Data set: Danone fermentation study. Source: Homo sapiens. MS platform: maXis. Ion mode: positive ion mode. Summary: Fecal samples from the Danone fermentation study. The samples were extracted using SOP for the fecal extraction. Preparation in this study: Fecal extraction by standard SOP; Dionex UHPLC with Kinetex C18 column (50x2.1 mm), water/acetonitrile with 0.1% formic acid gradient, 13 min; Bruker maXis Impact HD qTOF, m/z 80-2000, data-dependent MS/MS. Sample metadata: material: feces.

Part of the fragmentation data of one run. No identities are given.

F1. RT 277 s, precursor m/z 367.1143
# mass/charge|Abund
365.135|999
367.115|241
243.102|44
211.101|35
136.050|28
195.095|26
330.983|26
155.068|25
255.883|24
231.114|23

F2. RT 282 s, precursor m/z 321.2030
# mass/charge|Abund
321.202|999
319.194|351
116.986|138
209.112|125
214.103|103
278.044|77
275.118|75
301.176|71
308.027|71
233.076|67

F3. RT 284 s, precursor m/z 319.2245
# mass/charge|Abund
319.223|999
149.065|74
295.178|69
159.122|62
189.079|62
99.045|59
75.899|57
208.995|55
297.130|55
150.064|52

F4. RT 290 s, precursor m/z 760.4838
# mass/charge|Abund
760.490|999
757.320|667
758.334|176
227.125|162
757.384|159
756.314|156
697.275|154
245.141|142
401.237|134
758.442|128

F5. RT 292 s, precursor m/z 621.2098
# mass/charge|Abund
307.094|999
337.105|171
308.096|105
338.110|49
618.343|36
619.396|36
303.120|30
337.063|30
523.312|27
308.933|26

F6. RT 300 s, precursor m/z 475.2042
# mass/charge|Abund
163.075|999
149.023|690
475.208|548
105.035|377
149.058|289
257.103|215
455.275|162
445.235|153
173.094|147
295.121|139

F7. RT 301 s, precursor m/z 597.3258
# mass/charge|Abund
597.331|999
595.343|400
149.061|105
365.133|101
189.100|98
373.224|94
594.334|94
595.452|91
409.212|89
595.423|89

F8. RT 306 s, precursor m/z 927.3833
# mass/charge|Abund
927.382|999
867.357|197
923.018|115
868.362|103
807.338|74
747.323|74
924.017|68
687.314|58
305.190|55
365.208|54

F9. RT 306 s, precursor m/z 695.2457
# mass/charge|Abund
381.132|999
337.105|267
382.133|188
383.135|50
335.218|42
389.195|34
177.129|27
379.161|24
415.151|24
502.805|23

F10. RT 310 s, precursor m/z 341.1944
# mass/charge|Abund
341.192|999
163.076|604
339.112|181
105.033|70
339.174|57
285.127|45
163.052|29
164.078|28
274.916|25
155.105|23

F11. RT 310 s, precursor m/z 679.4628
# mass/charge|Abund
679.465|999
365.135|775
337.108|423
366.140|232
338.108|87
363.129|84
677.443|60
381.133|51
364.125|50
321.206|49

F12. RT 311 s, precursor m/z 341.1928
# mass/charge|Abund
341.195|999
163.075|491
339.112|132
105.033|106
149.064|69
305.209|50
285.131|39
269.135|35
339.182|30
339.252|30

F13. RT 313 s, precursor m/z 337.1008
# mass/charge|Abund
337.104|999
335.219|134
319.222|11
269.203|9
335.100|8
319.150|7
321.231|7
334.727|7
165.135|7
291.254|7

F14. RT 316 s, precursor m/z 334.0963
# mass/charge|Abund
149.059|999
150.063|140
334.096|122
105.033|88
215.022|21

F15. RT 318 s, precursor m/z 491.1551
# mass/charge|Abund
334.096|999
149.060|197
335.099|102
105.033|102
475.108|81
215.023|56
197.012|43
179.002|39
371.082|36
389.090|33

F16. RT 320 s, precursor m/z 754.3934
# mass/charge|Abund
440.277|999
299.259|582
441.210|512
337.103|233
441.282|209
300.261|122
422.267|116
442.215|104
149.061|69
268.263|67

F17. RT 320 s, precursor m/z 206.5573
# mass/charge|Abund
105.033|999
204.052|300
195.046|220
106.037|207
198.013|199
179.003|174
197.009|165
160.989|150
196.058|90
95.050|86

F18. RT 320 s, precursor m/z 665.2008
# mass/charge|Abund
337.104|999
353.081|254
338.106|191
354.082|79
149.059|69
373.226|65
351.085|60
355.213|33
334.097|27
391.239|27

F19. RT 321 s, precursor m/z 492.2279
# mass/charge|Abund
334.096|999
149.059|186
335.099|114
105.033|90
475.106|85
197.012|63
215.023|55
179.001|41
371.081|37
160.991|29

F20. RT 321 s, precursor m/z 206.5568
# mass/charge|Abund
105.033|999
197.013|482
179.000|290
165.116|277
160.990|218
204.054|200
124.088|165
106.037|112
195.050|106
77.038|95

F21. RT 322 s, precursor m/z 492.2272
# mass/charge|Abund
334.097|999
149.060|157
335.100|137
105.033|97
475.107|75
215.021|51
179.003|37
371.081|33
197.011|32
389.089|28

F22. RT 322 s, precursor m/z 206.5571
# mass/charge|Abund
105.032|999
197.011|667
195.048|403
179.003|379
204.054|313
150.985|195
165.117|192
95.050|133
106.040|112
149.111|99

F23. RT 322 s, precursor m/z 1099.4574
# mass/charge|Abund
1099.457|999
1039.446|122
919.388|121
979.416|73
1040.434|69
131.087|62
859.391|61
799.357|50
739.335|49
417.240|46

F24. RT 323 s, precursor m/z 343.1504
# mass/charge|Abund
163.076|999
105.033|650
149.058|397
283.026|251
343.152|203
106.037|119
164.079|89
287.020|77
214.988|62
269.134|56

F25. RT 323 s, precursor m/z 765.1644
# mass/charge|Abund
451.050|999
469.055|731
337.107|443
149.060|401
470.056|372
452.053|190
667.307|190
347.025|187
763.406|166
726.255|164

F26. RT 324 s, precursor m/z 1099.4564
# mass/charge|Abund
1099.456|999
1039.444|156
979.412|105
859.364|75
919.397|61
1040.438|58
920.388|57
477.265|46
357.218|39
980.410|38

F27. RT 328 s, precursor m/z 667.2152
# mass/charge|Abund
337.104|999
338.108|216
373.229|128
339.251|114
353.101|112
233.076|59
391.236|46
355.222|35
337.207|34
339.111|24

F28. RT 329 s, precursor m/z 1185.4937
# mass/charge|Abund
1185.494|999
1125.479|187
1065.449|112
1126.479|75
1006.442|65
1005.419|54
945.407|53
825.362|49
885.388|47
1066.466|46

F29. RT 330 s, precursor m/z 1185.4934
# mass/charge|Abund
1185.493|999
1125.466|139
1005.425|79
1065.459|76
1126.478|73
1006.432|55
1066.458|41
945.408|41
825.364|36
1127.476|36

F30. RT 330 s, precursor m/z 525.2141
# mass/charge|Abund
525.208|999
261.111|86
305.097|61
157.085|58
409.128|50
149.060|46
403.184|39
505.359|38
192.097|38
523.229|34

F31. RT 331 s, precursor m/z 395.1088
# mass/charge|Abund
149.059|999
395.113|859
379.314|368
393.223|218
245.076|201
335.096|195
281.065|134
379.131|120
150.064|106
105.073|98

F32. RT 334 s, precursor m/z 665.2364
# mass/charge|Abund
351.120|999
337.104|353
352.125|178
338.109|54

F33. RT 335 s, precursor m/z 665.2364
# mass/charge|Abund
351.120|999
337.106|441
352.122|229
338.108|75
353.129|34

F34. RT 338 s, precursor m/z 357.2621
# mass/charge|Abund
357.261|999
163.076|109
355.275|35
163.020|29
123.041|26
285.138|25
351.167|25
79.046|24
257.924|22
197.042|22

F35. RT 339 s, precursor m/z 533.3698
# mass/charge|Abund
533.369|999
149.058|573
307.118|247
531.360|239
193.088|97
89.061|74
308.119|67
351.219|42
327.196|42
131.058|39

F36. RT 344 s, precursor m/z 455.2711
# mass/charge|Abund
313.273|999
155.011|823
314.273|185
173.025|176
216.062|157
436.278|144
437.277|140
189.118|101
453.325|101
207.210|97

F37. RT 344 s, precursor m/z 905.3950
# mass/charge|Abund
905.396|999
845.369|295
665.297|175
902.555|138
901.504|123
605.280|108
667.512|105
107.048|103
489.208|98
250.077|95

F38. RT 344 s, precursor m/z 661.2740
# mass/charge|Abund
347.157|999
337.107|262
345.177|194
338.108|119
348.158|92
365.137|86
291.093|76
235.036|65
155.064|61
177.115|50

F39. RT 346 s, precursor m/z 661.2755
# mass/charge|Abund
347.158|999
337.101|493
345.178|307
348.159|172
659.411|120
338.103|109
133.087|93
365.131|89
345.143|80
377.227|79

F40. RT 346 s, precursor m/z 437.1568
# mass/charge|Abund
437.156|999
267.209|82
180.998|72
111.081|63
193.162|61
281.073|60
389.341|60
374.275|58
171.100|56
419.319|56

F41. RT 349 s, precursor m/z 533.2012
# mass/charge|Abund
362.128|999
503.137|208
163.075|142
105.033|128
363.131|105
504.142|59
197.012|35
215.024|23
179.004|21
399.111|21

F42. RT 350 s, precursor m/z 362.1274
# mass/charge|Abund
163.075|999
105.033|330
362.128|174
164.078|86

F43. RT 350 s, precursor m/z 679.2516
# mass/charge|Abund
337.105|999
365.136|578
338.108|200
366.139|120
676.903|40
676.397|30

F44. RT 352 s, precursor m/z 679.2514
# mass/charge|Abund
337.106|999
365.136|609
338.108|230
366.139|116
339.109|46
367.141|24
337.053|23
676.896|20

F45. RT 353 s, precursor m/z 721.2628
# mass/charge|Abund
365.135|999
379.114|489
366.139|231
163.075|155
380.121|80
337.113|30
164.082|29
295.071|27
366.087|21
177.110|20

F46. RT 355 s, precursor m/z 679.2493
# mass/charge|Abund
365.135|999
337.103|579
366.139|213
338.107|127
367.144|36
335.220|26

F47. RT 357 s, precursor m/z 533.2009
# mass/charge|Abund
362.128|999
163.075|204
503.138|139
105.033|122
363.130|114
399.111|82
521.148|44
215.022|44
504.141|41
301.109|39

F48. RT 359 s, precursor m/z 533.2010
# mass/charge|Abund
362.128|999
163.075|228
503.138|127
363.130|122
105.033|119
399.112|84
301.109|49
521.147|49
215.023|43
149.059|42

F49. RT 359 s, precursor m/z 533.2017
# mass/charge|Abund
362.128|999
163.075|226
363.130|125
503.138|108
105.033|98
399.111|78
149.059|48
504.140|42
215.023|37
197.012|36

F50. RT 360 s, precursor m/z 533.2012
# mass/charge|Abund
362.128|999
503.138|173
163.075|167
363.132|124
105.033|118
399.111|84
504.140|55
521.149|44
215.022|42
301.111|41

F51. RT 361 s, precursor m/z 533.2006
# mass/charge|Abund
362.128|999
163.075|157
503.138|145
105.033|99
363.131|99
399.114|81
521.148|62
301.111|46
215.022|42
504.139|40

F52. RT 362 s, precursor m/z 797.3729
# mass/charge|Abund
455.227|999
365.136|497
793.483|265
793.981|258
456.229|220
794.481|160
366.139|111
457.234|53
133.085|44
794.974|39

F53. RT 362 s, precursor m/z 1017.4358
# mass/charge|Abund
675.288|999
676.289|403
1014.104|339
1013.609|283
677.292|151
1014.612|149
1017.429|106
365.135|105
163.075|81
375.048|73

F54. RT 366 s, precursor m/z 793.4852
# mass/charge|Abund
793.476|999
790.999|526
791.502|520
133.086|126
89.059|97
177.112|90
221.138|51
291.232|47
790.464|41
247.206|41

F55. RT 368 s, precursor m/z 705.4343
# mass/charge|Abund
702.943|999
703.446|761
133.085|320
177.112|235
89.059|232
221.138|167
365.135|159
291.231|126
243.151|104
247.205|92

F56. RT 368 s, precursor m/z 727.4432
# mass/charge|Abund
727.436|999
724.958|412
725.458|360
133.085|119
89.059|96
177.111|78
291.231|59
221.138|44
716.447|40
724.429|38

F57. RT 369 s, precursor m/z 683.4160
# mass/charge|Abund
683.410|999
680.931|470
681.433|329
133.085|118
177.112|100
89.059|90
672.419|71
221.138|66
291.231|57
243.151|51

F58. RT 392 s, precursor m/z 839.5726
# mass/charge|Abund
839.570|999
835.622|38
836.622|22
837.618|9
177.111|8
133.086|7

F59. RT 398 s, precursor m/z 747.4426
# mass/charge|Abund
445.233|999
446.237|225
389.171|63
315.097|48
259.034|34
179.069|32
447.240|29
333.109|21

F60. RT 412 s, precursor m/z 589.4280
# mass/charge|Abund
589.428|999
587.411|32
587.335|27
285.146|22
149.061|21
410.351|19
337.088|18
586.573|16
455.350|14
453.266|13
